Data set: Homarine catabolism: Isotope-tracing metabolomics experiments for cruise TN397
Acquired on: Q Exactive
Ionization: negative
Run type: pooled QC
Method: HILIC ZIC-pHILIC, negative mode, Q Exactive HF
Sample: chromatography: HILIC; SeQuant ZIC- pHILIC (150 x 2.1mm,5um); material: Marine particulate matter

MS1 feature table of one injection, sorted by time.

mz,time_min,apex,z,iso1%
133.0397,8.16,6.8e4,-,-
184.8223,8.16,6.3e4,-,-
256.8790,8.17,5.7e4,-,-
190.0729,8.17,5.6e4,-,-
218.8960,8.17,4.8e4,-,-
61.0268,8.19,1.0e5,-,-
253.8835,8.19,7.8e4,-,-
255.8817,8.19,6.7e4,-,-
114.9352,8.19,5.7e4,-,-
73.0157,8.19,5.6e4,-,-
210.0591,8.21,8.4e4,-,-
292.0049,8.21,5.9e4,-,-
332.8594,8.21,5.6e4,-,-
330.8617,8.21,4.2e4,-,-
89.0133,8.22,1.2e5,-,-
200.0936,8.22,5.9e4,-,-
164.0457,8.22,5.6e4,-,-
156.0559,8.22,4.1e4,-,-
225.0892,8.22,4.1e4,-,-
104.0243,8.24,5.8e4,-,-
290.0071,8.24,5.6e4,-,-
174.9061,8.25,1.2e5,-,-
105.0182,8.25,5.3e4,-,-
179.0567,8.25,4.9e4,-,-
108.0386,8.25,4.9e4,-,-
77.9684,8.27,6.8e4,-,-
160.0620,8.27,6.0e4,-,-
122.0349,8.28,1.9e5,-,-
115.0037,8.28,4.6e4,-,-
184.0620,8.30,5.2e4,-,-
171.1382,8.30,4.7e4,-,-
176.9041,8.33,1.4e5,-,-
79.9562,8.33,4.2e4,-,-
214.0805,8.36,7.0e4,-,-
61.0361,8.38,8.3e4,-,-
74.9607,8.38,5.2e4,-,-
137.0459,8.41,5.1e4,-,-
157.0113,8.41,4.3e4,-,-
111.9364,8.41,4.0e4,-,-
122.0348,8.42,2.1e5,-,-
